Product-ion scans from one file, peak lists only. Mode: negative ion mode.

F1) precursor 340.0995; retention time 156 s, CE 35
strong (>30%): 311.0671 175.0407 113.0343
medium (5-30%): 324.1498 322.1818 322.0866 295.9204 181.0531 164.0502 95.0221

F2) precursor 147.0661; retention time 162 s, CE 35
strong (>30%): 71.0498
medium (5-30%): 129.0553 129.0190 118.9659
weak (<5%): 102.9484 72.0532

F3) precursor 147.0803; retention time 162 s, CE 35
strong (>30%): 129.0678 71.0567
medium (5-30%): 129.0314 118.9774 102.9584 101.0702 85.0374 59.0193
weak (<5%): 128.0473 57.0398

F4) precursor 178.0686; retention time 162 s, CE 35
strong (>30%): 134.0327

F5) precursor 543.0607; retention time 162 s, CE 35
strong (>30%): 445.0917 411.9791
medium (5-30%): 498.0033 454.0134 446.0951 424.0494 423.9364
weak (<5%): 463.7006 446.0316 444.0811

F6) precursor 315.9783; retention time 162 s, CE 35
strong (>30%): 196.0281
medium (5-30%): 197.0675 197.0317 184.0045 96.9596
weak (<5%): 272.9914 271.8356 268.0259 248.8992 224.9019

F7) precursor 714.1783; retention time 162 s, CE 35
strong (>30%): 616.2083
medium (5-30%): 617.2118 388.0548 290.0875
weak (<5%): 617.0490

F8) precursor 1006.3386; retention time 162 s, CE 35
strong (>30%): 673.2297 623.1928
medium (5-30%): 962.3457 674.2325 624.1967 579.2034
weak (<5%): 907.5126 572.1824 332.0978 290.0873

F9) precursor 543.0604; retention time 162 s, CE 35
strong (>30%): 445.0907
medium (5-30%): 463.6989 462.0998 446.0938 446.0312 444.0808 423.9360 422.8671 282.0047 260.0227

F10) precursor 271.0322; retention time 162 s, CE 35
strong (>30%): 181.0362
medium (5-30%): 252.9661 243.9455 203.0181
weak (<5%): 243.0109 242.9373 182.0401 88.9875

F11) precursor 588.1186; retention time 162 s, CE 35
strong (>30%): 466.1129 426.0640
medium (5-30%): 498.0851 490.7388 489.7360 434.1408 427.0667 422.1230 304.0604 272.0882

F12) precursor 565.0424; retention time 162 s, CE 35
strong (>30%): 467.0736
medium (5-30%): 468.0766 445.0917
weak (<5%): 446.0945 389.0106

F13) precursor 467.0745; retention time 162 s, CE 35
strong (>30%): 380.0418
medium (5-30%): 381.0449 291.0419

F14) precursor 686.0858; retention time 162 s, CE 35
strong (>30%): 588.1163
medium (5-30%): 589.1194
weak (<5%): 588.7026 466.7560 441.9706 440.9662

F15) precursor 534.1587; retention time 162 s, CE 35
strong (>30%): 290.0878
medium (5-30%): 516.1465 447.9560 422.1299 291.0912
weak (<5%): 454.0410 421.0012 378.1400 352.8232 325.9033

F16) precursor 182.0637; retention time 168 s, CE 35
strong (>30%): 137.9694

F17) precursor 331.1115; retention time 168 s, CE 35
strong (>30%): 288.1009 232.8976 198.0607
medium (5-30%): 314.1666 312.8629 299.0815 289.1045 154.0668 152.0510 122.0375

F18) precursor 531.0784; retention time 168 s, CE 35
strong (>30%): 450.8935 433.1059 432.1252 389.7696
medium (5-30%): 451.8951 451.7462 434.1130 433.8902 410.7387 356.0077

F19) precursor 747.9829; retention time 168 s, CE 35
strong (>30%): 650.0039
medium (5-30%): 702.9203 651.0066

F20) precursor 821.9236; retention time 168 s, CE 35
strong (>30%): 775.9109
medium (5-30%): 776.9146
weak (<5%): 723.1037

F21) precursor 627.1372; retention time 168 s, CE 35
strong (>30%): 445.0917
medium (5-30%): 446.0949
weak (<5%): 423.0091 269.0599

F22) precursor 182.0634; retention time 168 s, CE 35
strong (>30%): 138.0691

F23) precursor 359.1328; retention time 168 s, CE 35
strong (>30%): 175.0416 113.0352
medium (5-30%): 341.1200 165.0716 95.0230
weak (<5%): 183.0839 176.0451 157.0293 150.0466 114.0387

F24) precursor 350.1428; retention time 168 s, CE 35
strong (>30%): 332.1301 260.8975 170.0621
medium (5-30%): 304.9116 252.8661 251.9716 175.0414 142.0643 101.0340 100.0498

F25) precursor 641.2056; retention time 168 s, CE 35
strong (>30%): 623.1928 553.1877
medium (5-30%): 624.1959 579.2029 561.1928 560.6570 543.8854 542.6608 308.0982 290.0877

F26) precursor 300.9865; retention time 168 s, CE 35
strong (>30%): 181.0363
weak (<5%): 240.0511 182.0400

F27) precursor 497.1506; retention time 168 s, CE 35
strong (>30%): 376.1187 344.1439
medium (5-30%): 479.1370 410.1096 378.1348 377.1221 358.1066 326.1317
weak (<5%): 345.1474 327.1352

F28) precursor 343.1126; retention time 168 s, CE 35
strong (>30%): 326.1312 175.0426 167.0633 113.0363
medium (5-30%): 325.0988 324.0955 298.8548 297.0349 257.1035 128.0486

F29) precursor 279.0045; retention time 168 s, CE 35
strong (>30%): 96.9598
medium (5-30%): 232.8740
weak (<5%): 262.0176 250.8847 237.0098

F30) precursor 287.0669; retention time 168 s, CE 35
strong (>30%): 175.0396 113.0332
medium (5-30%): 111.0174 95.0210 85.0357
weak (<5%): 268.9295 160.8553 153.0085 114.0367 103.0115

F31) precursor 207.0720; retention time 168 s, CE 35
strong (>30%): 161.0616
weak (<5%): 185.9112 164.0882 163.8634 163.0928 162.0653 145.9455

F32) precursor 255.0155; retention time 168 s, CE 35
strong (>30%): 237.0026 193.0085 178.9915 165.0110 139.0163 96.9782 78.9659
medium (5-30%): 219.8658 200.9289 138.9928

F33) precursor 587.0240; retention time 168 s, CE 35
strong (>30%): 467.0738
medium (5-30%): 569.0217 500.0202 475.0410 468.0772 405.1014
weak (<5%): 507.0185 410.9938 406.7423 181.0362

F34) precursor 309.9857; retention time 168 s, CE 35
strong (>30%): 182.0606
medium (5-30%): 183.0643
weak (<5%): 267.0341 239.0369 151.9965 126.9145

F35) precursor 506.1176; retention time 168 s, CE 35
strong (>30%): 386.0650 181.0363
medium (5-30%): 461.9715 459.9860 437.9742 408.1018 394.7642 385.0622 324.0718 323.8866

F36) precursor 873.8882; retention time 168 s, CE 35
strong (>30%): 828.8261 775.9095
medium (5-30%): 776.9129 775.2906
weak (<5%): 582.2887 574.9940

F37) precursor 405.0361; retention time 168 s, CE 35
strong (>30%): 317.9421 222.9915
medium (5-30%): 325.9037 324.9261 318.9452 243.0176 181.0362
weak (<5%): 386.0840 360.9827 358.9047

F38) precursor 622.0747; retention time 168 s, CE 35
strong (>30%): 524.0968
medium (5-30%): 525.1003
weak (<5%): 605.0108 577.0131 556.9846 446.9300 262.8391 260.8931

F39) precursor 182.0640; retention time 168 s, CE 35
strong (>30%): 138.0289

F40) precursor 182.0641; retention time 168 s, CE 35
strong (>30%): 138.0178
weak (<5%): 138.9848

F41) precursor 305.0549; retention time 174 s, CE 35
strong (>30%): 269.0775 137.0352
weak (<5%): 270.0812 247.8382 207.0142 174.9556 138.0385

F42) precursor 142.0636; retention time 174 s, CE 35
strong (>30%): 99.0536
medium (5-30%): 124.0509 100.0486 99.0281 99.0170 98.0695 98.0331 97.0738 97.0376 96.0536

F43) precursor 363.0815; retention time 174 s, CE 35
strong (>30%): 180.9998

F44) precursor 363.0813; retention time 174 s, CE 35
strong (>30%): 181.0274

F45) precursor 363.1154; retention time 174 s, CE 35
strong (>30%): 181.0540
weak (<5%): 316.9812 182.0581

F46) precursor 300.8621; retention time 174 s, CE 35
strong (>30%): 181.0362
weak (<5%): 254.8560 240.0511 182.0398

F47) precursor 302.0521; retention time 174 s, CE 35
strong (>30%): 240.0174
medium (5-30%): 240.9697
weak (<5%): 284.0204 284.0033

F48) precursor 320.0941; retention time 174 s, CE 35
strong (>30%): 302.0153
medium (5-30%): 302.9728 240.0532

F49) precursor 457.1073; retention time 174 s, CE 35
strong (>30%): 359.1300 358.8727 216.9280
medium (5-30%): 439.0072 411.0597 382.0331 360.1337 353.0001 336.8887 281.9850

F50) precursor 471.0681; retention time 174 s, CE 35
strong (>30%): 381.0146 372.9732 372.7918
medium (5-30%): 428.0238 373.9762 373.0985 373.0379 366.9296 290.0335 254.8558

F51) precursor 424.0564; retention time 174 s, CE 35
strong (>30%): 326.0876 271.0568 253.0462
medium (5-30%): 406.8900 406.7423 361.7989 326.9336 254.0496 232.8739 225.0511

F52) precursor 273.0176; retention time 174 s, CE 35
strong (>30%): 255.0048 229.0231 193.0527 136.9669 96.9682
medium (5-30%): 211.0108 192.9985 182.9768 138.9828 103.0124

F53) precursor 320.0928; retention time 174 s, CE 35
strong (>30%): 302.0798
medium (5-30%): 303.0838 240.0739
weak (<5%): 241.0777

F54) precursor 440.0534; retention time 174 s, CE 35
strong (>30%): 422.0413 342.0768 302.0812
medium (5-30%): 423.0437 360.0352 343.0810 320.0929 303.0837 292.9867 240.0757

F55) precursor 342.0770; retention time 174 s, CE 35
strong (>30%): 238.0557 168.0436
medium (5-30%): 324.0642 280.0704 262.0582 239.0596 213.0219 194.0619
weak (<5%): 191.0378 111.0190

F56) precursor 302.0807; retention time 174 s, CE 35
strong (>30%): 240.0738
medium (5-30%): 284.0682 241.0779 128.0474

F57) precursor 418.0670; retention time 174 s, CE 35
strong (>30%): 320.0895 302.0773
medium (5-30%): 321.0932 303.0810 240.0712
weak (<5%): 376.1212 373.0064 307.0933

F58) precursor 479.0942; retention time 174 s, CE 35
strong (>30%): 359.1336
medium (5-30%): 433.0635 360.1376 358.8758 333.0826 303.0453 295.0036 285.0333
weak (<5%): 388.8818 380.8593

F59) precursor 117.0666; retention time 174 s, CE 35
strong (>30%): 59.0190
weak (<5%): 73.0361

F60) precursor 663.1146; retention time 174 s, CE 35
strong (>30%): 342.0434
medium (5-30%): 343.0467 238.0324
weak (<5%): 582.2511

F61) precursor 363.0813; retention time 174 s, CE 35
strong (>30%): 181.0363
medium (5-30%): 316.9508
weak (<5%): 334.9614 182.0401

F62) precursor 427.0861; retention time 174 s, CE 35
strong (>30%): 381.0797 359.0978
medium (5-30%): 382.0831 360.1011
weak (<5%): 336.8887

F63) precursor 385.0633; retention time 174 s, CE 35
strong (>30%): 181.0363
weak (<5%): 338.9328 182.0401 138.0306

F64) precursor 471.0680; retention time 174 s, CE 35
strong (>30%): 428.0243 381.0146 372.9734
medium (5-30%): 427.0191 426.0123 382.0175 373.0384 372.7919 320.9145 245.9463

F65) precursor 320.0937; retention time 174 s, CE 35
strong (>30%): 302.0573
weak (<5%): 302.9675

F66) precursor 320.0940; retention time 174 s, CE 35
strong (>30%): 301.9885
weak (<5%): 302.9595

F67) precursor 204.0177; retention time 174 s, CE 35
strong (>30%): 124.0528
medium (5-30%): 174.0039 96.9700
weak (<5%): 125.0563 125.0370

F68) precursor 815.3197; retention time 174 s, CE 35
strong (>30%): 797.3064 785.3065 615.2373 597.2269 540.2057
medium (5-30%): 798.2996 786.3087 572.2314 467.0743 426.1627

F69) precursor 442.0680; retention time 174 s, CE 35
strong (>30%): 260.8728 260.0230
medium (5-30%): 393.1769 343.8099 323.0185 316.9505 261.0263
weak (<5%): 424.9147 405.1771 181.0361

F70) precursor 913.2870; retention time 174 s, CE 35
strong (>30%): 815.3164
medium (5-30%): 816.3185
weak (<5%): 713.2044 615.2377

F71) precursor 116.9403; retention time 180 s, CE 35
strong (>30%): 59.0200
medium (5-30%): 73.0369
weak (<5%): 99.0551 99.0187 74.0323 71.0211

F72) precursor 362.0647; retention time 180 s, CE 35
strong (>30%): 326.0876
medium (5-30%): 345.0819 334.9605 327.0910 316.9500 304.9985 303.0716 232.8739 192.9805 181.0363

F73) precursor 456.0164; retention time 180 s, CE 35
strong (>30%): 438.0028 351.9947 281.9829
medium (5-30%): 439.0057 352.9980 333.9828 216.9261
weak (<5%): 394.0089 375.9972 282.9863

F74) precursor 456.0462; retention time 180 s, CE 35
strong (>30%): 410.0401
medium (5-30%): 411.0437 357.0682
weak (<5%): 412.9974 383.0260 358.0709 351.9656 281.9602

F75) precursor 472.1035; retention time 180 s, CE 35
strong (>30%): 338.1174
medium (5-30%): 428.0858 428.0136 426.0716 382.1076 382.0811 373.9809 360.0996 339.1207
weak (<5%): 382.8266

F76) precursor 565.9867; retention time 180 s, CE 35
strong (>30%): 446.0371 216.9090
medium (5-30%): 547.9856 505.0312 476.9760 468.0197 467.0729 463.0207 461.0420 414.9829

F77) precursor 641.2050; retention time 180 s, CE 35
strong (>30%): 623.1930 553.1878 476.9661
medium (5-30%): 624.1962 579.2031 561.1928 543.8853 326.0874 308.0983 290.0877

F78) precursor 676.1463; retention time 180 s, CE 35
strong (>30%): 349.0728 348.0697
medium (5-30%): 526.0778 327.0910 326.0878
weak (<5%): 350.0747

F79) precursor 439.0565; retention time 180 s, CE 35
strong (>30%): 422.0384 421.0432 409.0419 342.0743 302.0783
medium (5-30%): 420.9436 320.0909 319.0947 292.9843 240.0720

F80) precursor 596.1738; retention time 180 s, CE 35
strong (>30%): 326.0877
medium (5-30%): 420.8839 327.0910
weak (<5%): 578.9139 476.9666 445.8537 270.8281

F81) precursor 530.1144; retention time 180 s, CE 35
strong (>30%): 181.0364
medium (5-30%): 483.9842 380.0072 364.0347 348.0697
weak (<5%): 450.8945 432.1254 349.0732 182.0401

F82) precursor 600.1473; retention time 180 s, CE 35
strong (>30%): 502.1782
medium (5-30%): 503.1813
weak (<5%): 581.1827 330.8411

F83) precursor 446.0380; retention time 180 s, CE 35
strong (>30%): 326.0878
medium (5-30%): 348.0697 327.0911 269.0599 182.0277 175.0244
weak (<5%): 400.0111 358.0599 294.9754 270.0050

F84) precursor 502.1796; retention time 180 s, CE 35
strong (>30%): 484.1676 387.1151 369.1046
medium (5-30%): 388.1184 383.1468 383.1189 370.1077 350.8930 271.1044 227.0780

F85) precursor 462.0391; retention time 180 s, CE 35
strong (>30%): 444.0257 342.0777 288.0058
medium (5-30%): 445.0301 382.0199 358.0180 343.0814 332.9836 292.9876
weak (<5%): 324.0657

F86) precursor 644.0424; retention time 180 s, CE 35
strong (>30%): 462.0019
medium (5-30%): 463.0051 310.9388
weak (<5%): 478.9677 477.9711 476.9669 326.0879 316.9506 316.9085

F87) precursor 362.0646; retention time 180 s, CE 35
strong (>30%): 326.0878 181.0364
medium (5-30%): 345.0820 327.0916 304.9989 303.0718 301.0920 193.0349
weak (<5%): 344.8647 332.1247

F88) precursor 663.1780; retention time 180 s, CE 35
strong (>30%): 342.0786
medium (5-30%): 582.3071 343.0822 238.0581
weak (<5%): 583.3097

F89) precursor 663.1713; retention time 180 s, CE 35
strong (>30%): 342.0709
medium (5-30%): 343.0746 238.0505
weak (<5%): 582.2990

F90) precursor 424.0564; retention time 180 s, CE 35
strong (>30%): 326.0878
medium (5-30%): 327.0912 271.0570 253.0464
weak (<5%): 405.1774

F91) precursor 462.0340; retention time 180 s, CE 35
strong (>30%): 444.0207 358.0131 342.0727 288.0008
medium (5-30%): 445.0245 382.0150 343.0763 332.9787 292.9826
weak (<5%): 324.0607

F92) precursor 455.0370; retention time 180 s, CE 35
strong (>30%): 357.0682
medium (5-30%): 358.0714 334.8338
weak (<5%): 410.0397

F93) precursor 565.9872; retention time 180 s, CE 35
strong (>30%): 216.9089
medium (5-30%): 485.9818 446.0368
weak (<5%): 547.9856 468.0198 467.0724 447.0401 326.0877 238.8783

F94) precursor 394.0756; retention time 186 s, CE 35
strong (>30%): 348.0699
medium (5-30%): 349.0735
weak (<5%): 274.0021 242.9993

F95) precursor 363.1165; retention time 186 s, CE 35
strong (>30%): 181.0033

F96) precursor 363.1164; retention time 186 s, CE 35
strong (>30%): 181.0756

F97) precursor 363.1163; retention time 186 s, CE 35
strong (>30%): 181.0272

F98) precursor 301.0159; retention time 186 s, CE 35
strong (>30%): 181.0376
medium (5-30%): 181.9751

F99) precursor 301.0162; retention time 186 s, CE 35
strong (>30%): 181.0118

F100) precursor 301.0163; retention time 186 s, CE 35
strong (>30%): 180.9907

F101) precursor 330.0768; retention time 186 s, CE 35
strong (>30%): 193.0282
medium (5-30%): 312.0655 286.0428 278.0778 266.0778 234.0879 175.0174 143.0455
weak (<5%): 268.0933 194.0321

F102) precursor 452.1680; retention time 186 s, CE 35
strong (>30%): 434.1563 422.1563 380.0063 362.1353 332.1248 301.8863 300.9649 212.9488
medium (5-30%): 365.1347 184.9538

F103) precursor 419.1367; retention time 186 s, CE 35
strong (>30%): 391.0436 307.0978
medium (5-30%): 401.0669 392.0478 308.1014
weak (<5%): 402.0695 376.1255 329.0448 193.0557

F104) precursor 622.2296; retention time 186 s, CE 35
strong (>30%): 401.1184 357.1246
medium (5-30%): 604.2204 603.2178 402.1219 358.1283 289.0812 266.0896 225.0703
weak (<5%): 511.2228

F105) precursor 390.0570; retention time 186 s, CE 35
strong (>30%): 238.9950
medium (5-30%): 247.8388 239.9982 218.9887 178.9738 176.9944
weak (<5%): 326.0877 287.8316 217.0161 150.9787

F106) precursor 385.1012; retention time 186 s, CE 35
strong (>30%): 181.0249
medium (5-30%): 181.9860

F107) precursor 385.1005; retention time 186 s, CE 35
strong (>30%): 181.0090
medium (5-30%): 181.9365

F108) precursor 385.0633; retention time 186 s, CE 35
strong (>30%): 181.0108

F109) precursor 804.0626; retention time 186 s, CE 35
strong (>30%): 477.9727 476.9664
medium (5-30%): 706.0944
weak (<5%): 759.1166 707.0995 325.9024

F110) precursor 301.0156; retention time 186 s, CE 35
strong (>30%): 181.0538
weak (<5%): 182.0583

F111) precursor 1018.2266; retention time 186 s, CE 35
strong (>30%): 691.1300
medium (5-30%): 692.1324 540.0667 364.0348

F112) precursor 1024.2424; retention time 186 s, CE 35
strong (>30%): 675.1647
medium (5-30%): 676.1675 348.0697
weak (<5%): 546.0362 326.0878

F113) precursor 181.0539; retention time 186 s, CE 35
strong (>30%): 138.0437
medium (5-30%): 122.0348
weak (<5%): 137.0359 101.0338 83.0328

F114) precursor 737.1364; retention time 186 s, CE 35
strong (>30%): 691.1295
medium (5-30%): 692.1327
weak (<5%): 586.0117

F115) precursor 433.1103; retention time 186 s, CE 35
strong (>30%): 307.0665
medium (5-30%): 415.1193 414.1144 371.1090 353.9348 352.8228 335.0580 308.0699 250.8464 125.0352

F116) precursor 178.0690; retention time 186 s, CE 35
strong (>30%): 134.0100

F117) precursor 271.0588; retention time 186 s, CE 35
strong (>30%): 181.0543
medium (5-30%): 252.9911 242.9614 182.0583 88.9969
weak (<5%): 252.9584 243.9696 206.8870 203.0384 96.9697

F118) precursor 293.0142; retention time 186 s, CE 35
strong (>30%): 203.0181
medium (5-30%): 181.0362
weak (<5%): 204.0223 163.0428
